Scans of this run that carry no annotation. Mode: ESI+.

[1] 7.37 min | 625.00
149.024 259 / 189.055 179 / 207.066 293 / 265.108 297 / 355.081 236 / 471.165 191 / 505.335 595 / 511.158 999 / 512.164 246 / 569.200 352

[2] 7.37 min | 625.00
149.023 193 / 189.055 138 / 207.065 219 / 265.107 218 / 355.081 180 / 471.165 157 / 505.335 433 / 511.158 999 / 512.164 207 / 569.199 223

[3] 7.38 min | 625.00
149.024 211 / 189.055 145 / 207.065 240 / 265.107 237 / 355.081 185 / 471.165 165 / 505.335 525 / 511.158 999 / 512.161 278 / 569.200 231

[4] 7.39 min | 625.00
149.024 204 / 207.066 249 / 265.108 244 / 355.082 163 / 471.166 148 / 505.335 654 / 506.338 158 / 511.158 999 / 512.161 262 / 569.200 275

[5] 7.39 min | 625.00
149.024 228 / 207.066 277 / 265.108 258 / 355.082 145 / 471.166 123 / 505.335 898 / 506.339 212 / 511.158 999 / 512.161 250 / 569.200 392

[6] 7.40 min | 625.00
149.024 250 / 207.065 314 / 265.107 266 / 355.081 136 / 505.335 999 / 506.338 242 / 511.157 977 / 512.161 241 / 569.199 497 / 570.202 142

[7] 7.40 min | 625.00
149.024 236 / 189.055 120 / 207.066 266 / 265.108 229 / 355.081 154 / 505.335 671 / 506.338 167 / 511.158 999 / 512.161 251 / 569.200 379

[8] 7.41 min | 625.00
149.023 215 / 189.055 135 / 207.066 238 / 265.107 208 / 355.081 176 / 471.165 127 / 505.334 396 / 511.158 999 / 512.161 268 / 569.199 246

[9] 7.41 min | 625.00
149.024 228 / 189.055 147 / 207.066 236 / 265.108 208 / 297.040 147 / 355.082 203 / 505.335 262 / 511.158 999 / 512.161 295 / 569.200 180

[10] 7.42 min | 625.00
149.024 200 / 189.055 138 / 207.066 208 / 265.107 180 / 297.040 134 / 355.082 195 / 471.165 141 / 505.335 167 / 511.157 999 / 512.161 225

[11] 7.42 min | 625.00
149.024 172 / 189.055 119 / 207.066 181 / 265.108 155 / 297.040 116 / 355.082 167 / 471.166 125 / 505.335 112 / 511.157 999 / 512.161 212

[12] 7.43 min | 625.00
149.024 161 / 189.055 106 / 207.066 169 / 265.108 138 / 297.040 102 / 355.081 150 / 471.165 106 / 505.335 91 / 511.158 999 / 512.163 238

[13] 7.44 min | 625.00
149.024 204 / 189.055 115 / 207.065 215 / 265.108 171 / 297.040 114 / 355.081 167 / 471.165 124 / 505.335 115 / 511.158 999 / 512.161 271

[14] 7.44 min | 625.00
149.023 205 / 189.055 100 / 207.065 227 / 265.107 165 / 297.039 99 / 355.081 140 / 435.236 116 / 505.335 103 / 511.158 999 / 512.161 254

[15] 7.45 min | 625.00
149.024 231 / 207.066 256 / 229.047 114 / 265.107 184 / 355.082 134 / 435.235 111 / 511.158 999 / 512.161 248 / 549.361 114 / 553.334 121

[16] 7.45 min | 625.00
149.024 231 / 207.065 261 / 229.048 117 / 265.108 195 / 355.081 127 / 413.124 91 / 511.157 999 / 512.161 257 / 549.361 107 / 553.335 142

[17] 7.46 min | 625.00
149.024 229 / 189.055 99 / 207.066 252 / 229.048 94 / 265.108 191 / 297.040 96 / 355.082 142 / 511.158 999 / 512.161 251 / 553.334 104

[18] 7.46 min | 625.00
149.023 211 / 189.055 101 / 207.066 235 / 265.108 193 / 297.040 102 / 355.081 153 / 413.123 95 / 471.165 95 / 511.158 999 / 512.161 254

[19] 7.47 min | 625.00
149.024 224 / 189.055 112 / 207.066 229 / 265.108 195 / 297.040 107 / 355.082 165 / 443.233 99 / 471.165 111 / 511.158 999 / 512.161 256

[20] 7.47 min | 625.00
149.023 212 / 189.055 108 / 207.065 220 / 265.107 201 / 297.040 101 / 355.082 170 / 443.233 134 / 471.166 121 / 511.158 999 / 512.161 250

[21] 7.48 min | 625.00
149.024 233 / 189.055 112 / 207.066 249 / 265.107 236 / 355.082 167 / 413.123 102 / 443.233 159 / 471.165 121 / 511.158 999 / 512.161 242

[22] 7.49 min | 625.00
149.024 282 / 207.066 316 / 265.107 298 / 355.082 161 / 443.233 165 / 471.166 123 / 511.158 999 / 512.161 241 / 569.198 124 / 593.387 164

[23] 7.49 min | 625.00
149.024 428 / 207.066 507 / 265.108 498 / 355.082 162 / 443.233 169 / 503.317 180 / 511.158 999 / 512.162 239 / 569.198 189 / 593.387 322

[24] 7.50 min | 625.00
149.024 714 / 207.066 944 / 265.107 999 / 351.156 283 / 351.215 259 / 503.316 424 / 511.158 910 / 569.199 411 / 593.387 749 / 609.158 289

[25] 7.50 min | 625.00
149.024 699 / 207.066 923 / 265.108 999 / 351.157 480 / 351.214 303 / 503.318 488 / 511.158 389 / 569.200 522 / 593.387 775 / 609.159 324

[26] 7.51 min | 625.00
149.024 713 / 207.065 924 / 265.108 999 / 351.157 646 / 351.214 303 / 503.319 546 / 569.199 596 / 593.387 761 / 597.360 369 / 609.159 314

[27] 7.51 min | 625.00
149.024 684 / 207.066 896 / 229.048 260 / 265.108 999 / 351.158 684 / 503.319 578 / 569.199 584 / 593.387 746 / 597.361 654 / 609.159 300

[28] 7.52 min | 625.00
149.024 703 / 207.066 999 / 265.108 996 / 351.158 611 / 429.190 304 / 503.319 737 / 569.200 491 / 593.387 780 / 597.362 879 / 609.159 329

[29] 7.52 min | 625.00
149.024 708 / 207.066 999 / 265.108 955 / 351.158 409 / 415.174 396 / 429.189 569 / 479.264 367 / 503.319 769 / 593.387 670 / 597.361 766

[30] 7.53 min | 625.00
149.024 758 / 207.066 999 / 265.108 950 / 357.168 398 / 415.173 487 / 429.189 766 / 479.263 652 / 503.319 807 / 593.387 598 / 597.359 568

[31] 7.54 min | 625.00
149.024 708 / 207.065 999 / 265.108 922 / 300.269 413 / 357.169 378 / 415.173 425 / 429.189 803 / 479.262 867 / 503.318 838 / 593.388 519

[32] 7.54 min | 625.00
149.024 704 / 207.066 999 / 240.197 420 / 265.108 834 / 279.094 347 / 300.269 409 / 429.188 584 / 479.262 804 / 503.319 760 / 593.386 380

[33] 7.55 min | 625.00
149.024 696 / 201.047 339 / 207.066 999 / 240.196 903 / 265.107 859 / 300.269 408 / 429.188 370 / 479.263 567 / 503.318 706 / 609.158 459

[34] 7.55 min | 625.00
149.024 669 / 207.065 870 / 229.048 294 / 240.196 999 / 265.108 759 / 300.269 395 / 437.157 292 / 479.262 282 / 503.319 556 / 609.159 658

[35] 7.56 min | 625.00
149.024 764 / 207.065 999 / 229.048 409 / 240.196 912 / 265.108 841 / 300.269 466 / 413.123 404 / 503.319 511 / 569.199 414 / 609.158 930

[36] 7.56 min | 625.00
149.024 728 / 207.066 985 / 229.048 404 / 240.196 529 / 265.108 835 / 300.268 426 / 413.124 469 / 503.320 408 / 569.200 623 / 609.158 999

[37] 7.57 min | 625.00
149.023 693 / 207.065 997 / 211.112 531 / 229.048 436 / 265.107 819 / 300.269 420 / 399.199 551 / 413.123 441 / 569.199 680 / 609.158 999

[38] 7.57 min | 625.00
149.024 681 / 207.065 979 / 211.112 917 / 229.048 385 / 265.107 862 / 300.269 373 / 399.199 758 / 413.124 430 / 569.199 674 / 609.157 999

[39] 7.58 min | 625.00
149.024 580 / 207.065 790 / 211.112 999 / 265.108 724 / 353.173 379 / 399.199 617 / 413.124 351 / 485.194 352 / 569.200 433 / 609.158 912

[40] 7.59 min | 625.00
149.023 557 / 207.066 803 / 211.112 999 / 265.108 722 / 300.268 343 / 353.174 345 / 399.199 468 / 413.124 354 / 485.194 315 / 609.157 811

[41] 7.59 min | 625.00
149.023 634 / 207.066 896 / 211.112 876 / 236.143 351 / 265.108 825 / 300.269 465 / 399.199 376 / 413.123 382 / 477.153 320 / 609.158 999

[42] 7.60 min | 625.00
149.024 684 / 207.066 939 / 211.112 837 / 229.048 329 / 236.144 413 / 265.108 790 / 300.268 553 / 413.124 436 / 477.152 460 / 609.158 999

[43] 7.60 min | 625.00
149.024 753 / 207.066 999 / 211.112 931 / 229.048 368 / 236.144 369 / 265.107 902 / 300.268 607 / 413.123 459 / 477.152 476 / 609.158 997

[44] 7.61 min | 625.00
149.024 686 / 207.066 979 / 211.112 999 / 265.108 837 / 300.269 476 / 409.184 472 / 413.123 408 / 477.152 375 / 523.289 580 / 609.158 856

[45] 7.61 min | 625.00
149.024 625 / 207.066 928 / 211.112 999 / 229.048 295 / 265.108 804 / 300.269 409 / 409.184 456 / 413.124 371 / 523.288 991 / 609.158 734

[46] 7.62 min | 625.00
149.024 448 / 207.066 642 / 211.112 575 / 265.108 609 / 300.269 267 / 397.185 267 / 409.184 317 / 523.288 999 / 524.292 272 / 609.158 450

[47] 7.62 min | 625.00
149.023 413 / 207.066 596 / 211.111 381 / 265.107 583 / 351.206 266 / 397.184 407 / 523.287 999 / 524.291 257 / 569.198 263 / 609.158 339

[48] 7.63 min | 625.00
149.024 473 / 207.066 728 / 265.107 726 / 300.269 313 / 351.205 468 / 397.185 657 / 523.287 999 / 569.199 353 / 609.159 350 / 611.173 402

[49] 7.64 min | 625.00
149.024 664 / 207.066 946 / 265.108 999 / 300.270 381 / 351.206 725 / 397.184 871 / 523.288 750 / 569.200 438 / 609.158 405 / 611.174 643

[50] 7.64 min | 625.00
149.024 605 / 207.066 972 / 265.108 999 / 300.268 404 / 351.205 687 / 397.184 719 / 509.142 447 / 523.289 366 / 609.158 410 / 611.173 645

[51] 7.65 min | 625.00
149.024 759 / 207.065 972 / 265.107 999 / 266.191 397 / 300.270 417 / 351.205 461 / 397.185 595 / 509.143 510 / 609.158 412 / 611.174 575

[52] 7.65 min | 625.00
149.024 687 / 207.066 999 / 229.049 319 / 265.108 911 / 266.191 485 / 300.268 450 / 397.185 566 / 509.143 377 / 609.158 416 / 611.174 473

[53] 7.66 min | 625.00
149.024 717 / 207.065 999 / 229.050 517 / 265.107 808 / 266.190 479 / 300.268 441 / 397.185 598 / 413.124 445 / 609.159 420 / 611.174 472

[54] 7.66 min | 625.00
149.023 670 / 207.065 999 / 229.051 678 / 265.107 718 / 266.191 390 / 300.268 444 / 397.184 582 / 413.124 614 / 609.158 443 / 611.174 524

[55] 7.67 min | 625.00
149.024 678 / 207.066 999 / 229.052 822 / 265.107 696 / 266.191 331 / 300.269 438 / 397.184 638 / 413.123 722 / 609.158 456 / 611.174 549

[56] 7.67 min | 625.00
149.024 668 / 201.047 244 / 207.066 999 / 229.052 820 / 265.108 699 / 300.269 413 / 397.184 683 / 413.124 839 / 609.158 510 / 611.174 569

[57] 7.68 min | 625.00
149.024 735 / 207.066 999 / 229.052 869 / 265.108 715 / 300.269 402 / 397.185 786 / 413.124 855 / 567.314 430 / 609.159 512 / 611.174 532

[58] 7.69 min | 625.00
149.024 702 / 207.066 999 / 229.051 697 / 265.108 656 / 397.185 820 / 399.199 555 / 413.124 822 / 567.314 888 / 609.159 459 / 611.175 443

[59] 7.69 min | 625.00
149.024 426 / 207.066 602 / 229.054 494 / 265.108 383 / 329.137 999 / 397.184 500 / 399.199 633 / 413.123 440 / 567.315 894 / 569.200 389

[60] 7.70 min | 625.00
105.034 243 / 149.024 151 / 207.066 208 / 329.136 999 / 330.140 185 / 397.185 160 / 399.199 358 / 413.124 153 / 567.314 364 / 569.200 159

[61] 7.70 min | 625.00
77.039 67 / 105.034 248 / 149.024 71 / 207.066 101 / 229.053 69 / 329.136 999 / 330.140 190 / 399.199 239 / 413.124 70 / 567.314 153

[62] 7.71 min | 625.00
77.039 77 / 105.034 288 / 141.070 73 / 154.078 66 / 207.065 70 / 323.147 93 / 329.137 999 / 330.140 222 / 399.199 180 / 567.313 73

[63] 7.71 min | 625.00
77.039 90 / 105.034 330 / 128.062 70 / 141.070 90 / 154.078 77 / 169.101 75 / 323.147 157 / 329.137 999 / 330.140 237 / 399.199 136

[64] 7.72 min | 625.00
77.039 98 / 105.034 335 / 128.062 87 / 141.070 104 / 154.077 89 / 169.101 81 / 323.147 259 / 329.137 999 / 330.140 260 / 399.199 123

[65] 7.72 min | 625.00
77.039 105 / 105.034 353 / 128.062 95 / 141.070 117 / 153.070 89 / 154.078 102 / 323.147 385 / 329.138 999 / 330.140 248 / 399.200 112

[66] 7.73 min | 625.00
77.039 107 / 105.034 354 / 128.062 102 / 141.070 123 / 154.077 107 / 207.066 102 / 323.147 516 / 329.137 999 / 330.140 241 / 399.199 144

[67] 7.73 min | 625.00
77.039 104 / 105.034 335 / 141.070 127 / 154.077 105 / 207.066 124 / 323.147 623 / 324.150 99 / 329.137 999 / 330.140 212 / 399.199 233

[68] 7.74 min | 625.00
105.034 330 / 141.070 121 / 154.077 105 / 207.066 154 / 265.107 111 / 323.146 696 / 324.150 110 / 329.136 999 / 330.139 195 / 399.199 423

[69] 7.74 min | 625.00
105.034 319 / 141.070 123 / 207.066 205 / 265.108 152 / 323.147 743 / 324.150 113 / 329.137 999 / 330.140 186 / 399.199 783 / 400.203 148

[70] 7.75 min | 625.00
105.034 217 / 149.024 104 / 207.066 205 / 265.108 149 / 323.147 519 / 329.137 700 / 330.140 119 / 399.200 999 / 400.203 185 / 569.201 128

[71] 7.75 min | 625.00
200.083 160 / 207.066 210 / 215.107 150 / 265.108 150 / 323.147 277 / 329.137 398 / 335.162 236 / 399.200 999 / 400.203 184 / 569.200 172

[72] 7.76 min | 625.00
185.060 288 / 200.083 527 / 207.066 241 / 215.107 412 / 265.107 180 / 329.137 227 / 335.162 755 / 399.199 999 / 400.203 181 / 569.200 249

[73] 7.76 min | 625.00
185.060 375 / 200.084 686 / 207.066 153 / 215.107 513 / 335.162 999 / 336.166 215 / 399.199 474 / 495.272 191 / 569.200 151 / 611.340 118

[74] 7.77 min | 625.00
128.062 97 / 185.060 367 / 200.084 694 / 201.087 102 / 215.107 508 / 335.162 999 / 336.166 223 / 399.199 220 / 495.272 208 / 569.200 93

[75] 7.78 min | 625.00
128.062 101 / 185.060 377 / 200.084 726 / 201.087 102 / 215.107 519 / 216.111 80 / 335.162 999 / 336.166 221 / 399.199 135 / 495.272 214

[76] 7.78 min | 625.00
128.062 99 / 185.060 366 / 200.083 690 / 201.087 97 / 207.066 76 / 215.107 513 / 335.162 999 / 336.165 213 / 399.199 100 / 495.272 210

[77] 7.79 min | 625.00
128.062 106 / 185.060 335 / 200.083 636 / 207.065 96 / 215.106 491 / 323.147 119 / 335.162 999 / 336.165 203 / 399.199 97 / 495.271 195

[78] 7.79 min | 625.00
185.060 288 / 200.084 623 / 207.066 140 / 215.106 560 / 323.148 363 / 329.137 145 / 335.163 999 / 336.166 198 / 399.200 143 / 495.273 167

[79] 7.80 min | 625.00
185.060 375 / 200.083 687 / 207.066 360 / 215.105 660 / 265.107 357 / 323.147 880 / 329.137 498 / 335.162 999 / 399.199 320 / 423.199 241

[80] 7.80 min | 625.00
149.024 306 / 200.083 308 / 207.066 431 / 215.100 481 / 265.108 420 / 323.147 999 / 329.137 801 / 335.162 410 / 399.199 429 / 453.116 311

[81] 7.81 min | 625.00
149.024 391 / 207.066 559 / 215.095 439 / 265.107 544 / 289.115 346 / 323.147 965 / 329.137 999 / 399.199 555 / 453.116 427 / 601.132 401

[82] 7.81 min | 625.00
149.023 509 / 207.066 626 / 215.093 493 / 265.108 649 / 289.114 486 / 323.146 703 / 329.136 999 / 399.199 589 / 453.115 516 / 601.131 700

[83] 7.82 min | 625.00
149.024 579 / 207.065 663 / 215.092 505 / 265.107 675 / 289.115 510 / 329.136 726 / 399.199 470 / 413.123 514 / 453.115 591 / 601.131 999

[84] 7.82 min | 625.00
149.024 481 / 207.066 532 / 215.092 406 / 265.107 513 / 289.115 370 / 329.136 350 / 413.123 506 / 453.116 497 / 601.132 999 / 602.135 309

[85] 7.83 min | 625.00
149.023 441 / 207.066 508 / 215.092 376 / 265.108 488 / 289.115 314 / 355.081 252 / 413.123 491 / 453.115 469 / 601.131 999 / 602.135 313

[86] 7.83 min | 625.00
149.024 448 / 207.066 497 / 215.092 407 / 265.107 491 / 289.115 322 / 355.081 243 / 413.123 460 / 453.116 468 / 601.132 999 / 602.135 299

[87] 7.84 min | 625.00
149.023 543 / 207.065 653 / 215.092 519 / 265.107 698 / 289.115 387 / 355.081 246 / 413.123 500 / 453.115 561 / 601.131 999 / 602.135 289

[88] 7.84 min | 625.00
149.024 686 / 207.065 855 / 215.092 749 / 265.108 999 / 289.115 505 / 295.132 301 / 413.124 525 / 453.115 659 / 573.174 311 / 601.132 961

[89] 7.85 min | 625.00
149.024 680 / 207.066 877 / 215.092 775 / 265.108 999 / 289.115 509 / 413.123 381 / 453.116 600 / 573.173 421 / 601.131 579 / 609.158 466

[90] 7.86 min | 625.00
149.024 717 / 207.066 882 / 211.112 538 / 215.092 747 / 265.108 999 / 289.115 490 / 329.136 830 / 453.116 490 / 573.173 481 / 609.158 784

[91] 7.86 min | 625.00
149.024 485 / 207.066 613 / 211.112 431 / 215.092 434 / 265.107 598 / 289.115 316 / 329.136 999 / 569.197 316 / 573.174 312 / 609.158 759

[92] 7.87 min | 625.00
149.024 322 / 153.070 211 / 155.086 281 / 207.066 432 / 211.113 321 / 215.092 284 / 265.108 400 / 329.136 999 / 569.197 239 / 609.158 703

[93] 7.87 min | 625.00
149.024 282 / 155.086 259 / 207.065 385 / 211.112 278 / 215.092 233 / 265.108 323 / 329.136 999 / 563.376 236 / 569.197 251 / 609.158 726

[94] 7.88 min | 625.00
149.024 299 / 155.085 279 / 207.065 450 / 265.107 350 / 323.147 351 / 329.136 999 / 399.199 433 / 563.376 342 / 569.197 328 / 609.157 949

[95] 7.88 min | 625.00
207.065 420 / 265.107 273 / 323.147 391 / 329.136 624 / 399.199 517 / 409.183 533 / 563.376 385 / 569.198 324 / 609.157 999 / 610.161 303

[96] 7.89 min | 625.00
149.024 207 / 207.066 357 / 323.147 335 / 329.137 279 / 399.199 431 / 409.184 999 / 563.377 397 / 569.198 303 / 609.158 963 / 610.161 277

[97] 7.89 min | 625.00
149.024 121 / 207.066 201 / 323.147 166 / 399.199 186 / 409.183 999 / 410.187 195 / 563.377 257 / 569.199 168 / 609.158 558 / 610.162 161

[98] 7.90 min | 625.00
149.024 84 / 203.107 99 / 207.066 139 / 229.048 81 / 409.183 999 / 410.187 214 / 563.376 206 / 569.199 130 / 609.158 394 / 610.162 117

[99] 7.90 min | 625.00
149.024 68 / 203.107 99 / 207.066 111 / 401.173 67 / 409.183 999 / 410.187 206 / 563.377 206 / 569.199 120 / 609.158 311 / 610.162 96

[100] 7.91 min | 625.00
149.024 73 / 203.107 101 / 207.066 112 / 321.147 118 / 409.183 999 / 410.187 210 / 563.377 251 / 569.199 131 / 609.158 297 / 610.161 90

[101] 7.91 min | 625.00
203.107 92 / 207.066 123 / 321.146 248 / 409.183 999 / 410.186 193 / 563.376 334 / 564.380 92 / 569.199 169 / 609.158 313 / 610.161 94

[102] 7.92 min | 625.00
149.023 108 / 207.065 171 / 321.146 490 / 409.183 999 / 410.187 194 / 563.376 551 / 564.379 150 / 569.199 239 / 609.158 404 / 610.161 120

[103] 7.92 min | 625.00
149.024 140 / 207.066 223 / 321.146 705 / 409.183 999 / 410.187 187 / 563.377 838 / 564.380 228 / 569.199 286 / 609.158 500 / 610.161 146

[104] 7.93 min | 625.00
149.024 117 / 207.065 185 / 321.146 560 / 409.183 999 / 410.187 207 / 563.376 875 / 564.379 239 / 569.199 236 / 609.157 417 / 610.161 119

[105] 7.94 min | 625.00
149.024 69 / 203.107 116 / 207.066 105 / 321.147 255 / 409.184 999 / 410.187 207 / 563.377 640 / 564.380 183 / 569.200 126 / 609.158 231

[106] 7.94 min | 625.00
203.107 118 / 207.065 67 / 263.128 63 / 321.146 104 / 409.184 999 / 410.187 215 / 563.376 542 / 564.380 154 / 569.200 81 / 609.158 136

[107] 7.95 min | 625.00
175.113 64 / 203.107 128 / 207.065 53 / 263.128 66 / 409.184 999 / 410.187 227 / 563.377 510 / 564.379 142 / 569.199 66 / 609.158 79

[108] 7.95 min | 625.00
175.113 65 / 203.107 122 / 263.128 62 / 409.184 999 / 410.187 225 / 411.194 65 / 489.303 55 / 563.377 545 / 564.380 153 / 569.200 66

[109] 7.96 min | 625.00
203.107 115 / 207.066 70 / 263.128 64 / 409.184 999 / 410.187 212 / 411.197 160 / 489.305 73 / 563.377 656 / 564.380 183 / 569.200 78

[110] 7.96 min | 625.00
207.065 131 / 409.183 999 / 410.187 192 / 411.198 549 / 412.202 109 / 489.304 114 / 563.376 932 / 564.379 250 / 569.200 102 / 601.131 155

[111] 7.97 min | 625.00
149.023 118 / 207.066 146 / 229.047 89 / 409.183 430 / 411.199 999 / 412.202 206 / 489.304 96 / 563.376 744 / 564.379 204 / 601.132 236

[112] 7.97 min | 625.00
149.024 151 / 205.122 124 / 207.066 175 / 229.048 112 / 409.184 181 / 411.199 999 / 412.204 157 / 563.376 650 / 564.380 179 / 601.131 335

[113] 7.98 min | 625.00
149.023 108 / 205.122 101 / 207.065 123 / 265.144 79 / 411.198 999 / 412.204 171 / 563.376 353 / 564.379 95 / 601.131 262 / 602.135 85

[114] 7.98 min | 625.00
149.024 96 / 205.123 87 / 207.066 111 / 229.048 70 / 265.144 66 / 411.199 999 / 412.203 185 / 563.377 238 / 601.131 246 / 602.135 75

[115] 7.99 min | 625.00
149.023 90 / 205.122 72 / 207.065 105 / 229.047 62 / 265.143 57 / 411.199 999 / 412.203 183 / 563.376 177 / 601.131 247 / 602.135 77

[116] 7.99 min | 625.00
149.023 88 / 205.122 62 / 207.065 106 / 229.047 65 / 265.144 49 / 411.199 999 / 412.202 159 / 563.376 156 / 601.131 255 / 602.134 79

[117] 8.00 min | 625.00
149.023 101 / 207.065 125 / 229.047 73 / 409.183 88 / 411.199 999 / 412.202 178 / 437.193 115 / 563.376 175 / 601.131 294 / 602.135 91

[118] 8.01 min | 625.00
119.086 97 / 149.024 85 / 207.066 108 / 409.184 213 / 411.198 999 / 412.202 169 / 437.194 233 / 563.377 166 / 601.132 235 / 602.135 71

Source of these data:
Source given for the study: cover crops
Preparation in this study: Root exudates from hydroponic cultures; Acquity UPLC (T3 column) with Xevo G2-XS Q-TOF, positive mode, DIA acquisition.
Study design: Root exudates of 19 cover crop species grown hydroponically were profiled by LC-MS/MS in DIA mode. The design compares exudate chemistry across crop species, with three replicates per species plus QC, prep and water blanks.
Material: root exudate
Setting: hydroponic
Method: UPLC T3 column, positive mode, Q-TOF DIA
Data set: CoverCrop RootExudates LCMS/MS DIA
